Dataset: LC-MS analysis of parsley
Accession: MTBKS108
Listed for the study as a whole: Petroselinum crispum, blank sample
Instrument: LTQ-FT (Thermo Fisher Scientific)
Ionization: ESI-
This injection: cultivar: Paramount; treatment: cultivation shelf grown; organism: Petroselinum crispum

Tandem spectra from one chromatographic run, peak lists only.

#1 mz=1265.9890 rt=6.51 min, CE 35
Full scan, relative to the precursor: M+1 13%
m/z  Rel. Int.
1106.0416  999
1182.0322  160

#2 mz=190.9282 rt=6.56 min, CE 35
m/z  Rel. Int.
146.8481  999
173.0437  10

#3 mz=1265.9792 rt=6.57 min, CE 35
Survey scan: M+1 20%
m/z  Rel. Int.
1106.0939  999
1197.6195  94

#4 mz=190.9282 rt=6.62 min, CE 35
m/z  Rel. Int.
102.9739  11
146.9145  999

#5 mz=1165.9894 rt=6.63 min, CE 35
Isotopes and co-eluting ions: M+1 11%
m/z  Rel. Int.
470.1374  33
806.3667  169
1006.2328  999
1122.1172  35
1146.9698  118

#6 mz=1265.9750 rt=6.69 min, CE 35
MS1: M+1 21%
m/z  Rel. Int.
1006.1740  198
1106.1427  999

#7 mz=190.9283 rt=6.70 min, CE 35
m/z  Rel. Int.
110.8545  17
146.8224  999

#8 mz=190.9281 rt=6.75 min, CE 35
m/z  Rel. Int.
111.0134  11
146.8879  999

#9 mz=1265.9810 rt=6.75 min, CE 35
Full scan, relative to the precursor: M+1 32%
m/z  Rel. Int.
1106.2186  999
1220.8359  353

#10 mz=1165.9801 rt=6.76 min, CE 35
m/z  Rel. Int.
906.2014  41
996.6781  81
1006.1488  999
1075.5294  61

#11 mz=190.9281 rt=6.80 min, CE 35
m/z  Rel. Int.
146.8208  999

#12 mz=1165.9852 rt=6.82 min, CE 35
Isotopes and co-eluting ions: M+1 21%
m/z  Rel. Int.
824.1329  123
1006.1356  999

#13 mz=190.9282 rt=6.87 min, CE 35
m/z  Rel. Int.
146.9002  999

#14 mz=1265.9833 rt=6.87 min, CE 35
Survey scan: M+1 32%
m/z  Rel. Int.
1006.2554  239
1105.7979  999
1106.4666  175

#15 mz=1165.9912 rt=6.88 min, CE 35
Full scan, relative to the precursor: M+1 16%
m/z  Rel. Int.
662.1304  54
905.7753  56
1006.1333  999

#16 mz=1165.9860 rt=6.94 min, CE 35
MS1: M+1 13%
m/z  Rel. Int.
1006.0724  999
1097.5802  45

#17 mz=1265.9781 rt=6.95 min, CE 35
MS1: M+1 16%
m/z  Rel. Int.
1006.1252  154
1105.9875  999

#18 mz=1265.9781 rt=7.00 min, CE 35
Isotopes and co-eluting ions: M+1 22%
m/z  Rel. Int.
1006.0621  170
1106.1451  999
1251.1370  740

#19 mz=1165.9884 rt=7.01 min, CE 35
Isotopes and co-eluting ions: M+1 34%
m/z  Rel. Int.
470.1288  27
906.2660  82
1006.0264  999

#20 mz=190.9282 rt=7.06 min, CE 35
m/z  Rel. Int.
146.9136  999

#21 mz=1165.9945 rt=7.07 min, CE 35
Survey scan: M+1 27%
m/z  Rel. Int.
835.5961  83
906.4323  159
1006.0596  999
1119.3792  29
1143.8474  185
1146.1893  78

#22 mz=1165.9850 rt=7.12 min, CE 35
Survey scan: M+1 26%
m/z  Rel. Int.
906.1544  103
1005.8713  999
1006.5073  15
1106.0269  68

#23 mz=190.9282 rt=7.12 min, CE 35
m/z  Rel. Int.
102.9189  22
146.8814  999
176.2173  10

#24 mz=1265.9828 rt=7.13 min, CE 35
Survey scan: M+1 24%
m/z  Rel. Int.
1006.3877  204
1105.9783  999
1235.2897  192

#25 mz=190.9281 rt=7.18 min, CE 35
m/z  Rel. Int.
146.9284  999

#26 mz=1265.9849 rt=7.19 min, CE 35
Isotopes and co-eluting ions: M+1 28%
m/z  Rel. Int.
1005.8662  82
1106.1763  999

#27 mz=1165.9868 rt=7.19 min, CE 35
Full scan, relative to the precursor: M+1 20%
m/z  Rel. Int.
906.0692  88
1006.0776  999
1138.4773  54

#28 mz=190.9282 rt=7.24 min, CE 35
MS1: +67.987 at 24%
m/z  Rel. Int.
146.9424  999
173.0164  14

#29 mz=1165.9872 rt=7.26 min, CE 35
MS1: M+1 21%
m/z  Rel. Int.
905.9497  300
1006.0273  999
1101.2836  29
1148.0094  136
1153.9609  458

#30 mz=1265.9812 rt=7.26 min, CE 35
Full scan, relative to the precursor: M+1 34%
m/z  Rel. Int.
1005.8772  105
1106.0623  999

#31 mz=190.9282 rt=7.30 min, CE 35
m/z  Rel. Int.
146.8532  999

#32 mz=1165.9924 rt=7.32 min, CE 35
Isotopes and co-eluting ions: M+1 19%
m/z  Rel. Int.
906.2039  101
924.3782  216
1005.7395  999
1006.4364  331

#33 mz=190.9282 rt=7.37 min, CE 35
m/z  Rel. Int.
102.7393  19
146.8270  999
162.8188  10

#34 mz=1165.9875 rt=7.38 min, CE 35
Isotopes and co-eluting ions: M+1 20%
m/z  Rel. Int.
823.9841  82
906.1177  86
1006.0458  999

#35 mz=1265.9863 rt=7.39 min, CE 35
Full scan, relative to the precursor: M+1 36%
m/z  Rel. Int.
1005.8096  33
1106.1976  999

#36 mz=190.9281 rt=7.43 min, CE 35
m/z  Rel. Int.
96.0096  471
147.9800  413
163.2124  999
163.9140  846
172.9188  577
176.1149  556

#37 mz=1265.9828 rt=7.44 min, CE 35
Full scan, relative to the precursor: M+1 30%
m/z  Rel. Int.
1006.3289  216
1106.1720  999
1197.7402  273

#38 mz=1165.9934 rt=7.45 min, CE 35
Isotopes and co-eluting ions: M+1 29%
m/z  Rel. Int.
906.1483  65
1005.8733  999

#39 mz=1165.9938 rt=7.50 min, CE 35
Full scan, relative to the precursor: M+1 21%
m/z  Rel. Int.
905.9648  158
1006.0986  999

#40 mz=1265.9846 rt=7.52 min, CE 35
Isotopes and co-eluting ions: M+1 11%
m/z  Rel. Int.
1006.0557  470
1105.9918  999
1206.0278  70

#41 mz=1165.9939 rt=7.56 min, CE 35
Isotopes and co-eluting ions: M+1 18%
m/z  Rel. Int.
1006.1641  999
1146.1238  47

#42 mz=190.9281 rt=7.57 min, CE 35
m/z  Rel. Int.
102.8707  18
110.9740  13
146.8482  999

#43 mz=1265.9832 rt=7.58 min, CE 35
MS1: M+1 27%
m/z  Rel. Int.
1006.1614  157
1105.9805  999

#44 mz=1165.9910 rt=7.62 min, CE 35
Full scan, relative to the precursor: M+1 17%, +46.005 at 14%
m/z  Rel. Int.
906.3625  128
1005.5408  35
1006.1597  999
1075.4421  87
1077.4221  13

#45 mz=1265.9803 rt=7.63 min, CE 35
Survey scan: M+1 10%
m/z  Rel. Int.
1006.0903  29
1106.1628  999
1246.0756  42

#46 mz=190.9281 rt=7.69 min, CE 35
m/z  Rel. Int.
102.9815  10
146.9539  999

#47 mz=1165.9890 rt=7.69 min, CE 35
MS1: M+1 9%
m/z  Rel. Int.
806.0542  72
1005.8274  999
1006.5332  120
1133.3710  64

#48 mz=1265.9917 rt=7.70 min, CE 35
m/z  Rel. Int.
1106.0129  999
1251.9415  104

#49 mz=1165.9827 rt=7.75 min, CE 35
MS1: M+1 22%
m/z  Rel. Int.
906.0947  57
1005.9878  999
1148.2791  270

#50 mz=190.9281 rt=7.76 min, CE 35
m/z  Rel. Int.
146.9380  999
148.6493  11
173.3301  11

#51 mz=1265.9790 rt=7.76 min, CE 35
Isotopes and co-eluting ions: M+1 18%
m/z  Rel. Int.
1005.9658  38
1105.9492  999
1222.4360  171

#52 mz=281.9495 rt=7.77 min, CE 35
m/z  Rel. Int.
193.9599  28
207.1923  15
211.2549  27
221.1570  27
226.1787  16
235.8600  999
245.9290  54
254.0505  19
264.0958  77
268.1169  34

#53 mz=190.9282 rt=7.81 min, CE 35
m/z  Rel. Int.
146.8374  999

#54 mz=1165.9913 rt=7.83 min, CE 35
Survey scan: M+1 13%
m/z  Rel. Int.
905.8271  60
1006.1824  999
1120.1792  47

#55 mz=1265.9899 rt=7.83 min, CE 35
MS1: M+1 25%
m/z  Rel. Int.
1006.2863  380
1106.0032  999

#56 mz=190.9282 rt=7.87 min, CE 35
m/z  Rel. Int.
102.9874  12
146.8347  999

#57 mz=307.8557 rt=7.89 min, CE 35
m/z  Rel. Int.
215.9638  53
217.8669  32
220.0349  17
221.1038  15
248.2388  12
261.0071  49
261.9965  69
263.8090  999
289.3055  26

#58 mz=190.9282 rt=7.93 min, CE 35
m/z  Rel. Int.
146.8268  999

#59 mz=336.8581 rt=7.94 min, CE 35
m/z  Rel. Int.
146.9591  106
190.9198  999
262.7798  70
290.8112  19
292.8760  961
309.0317  14
318.9459  19
321.9296  11

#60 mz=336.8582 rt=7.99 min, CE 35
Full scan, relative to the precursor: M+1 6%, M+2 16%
m/z  Rel. Int.
146.8822  131
190.9388  999
246.8390  19
249.1673  27
262.8893  92
264.8263  11
269.1273  20
290.9025  65
292.7939  664

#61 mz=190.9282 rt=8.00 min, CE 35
m/z  Rel. Int.
146.9174  999

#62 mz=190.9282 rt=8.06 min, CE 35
m/z  Rel. Int.
146.8625  999
173.0865  19

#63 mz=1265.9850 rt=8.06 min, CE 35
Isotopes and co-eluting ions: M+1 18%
m/z  Rel. Int.
1106.0281  999
1171.1312  664
1229.2753  544
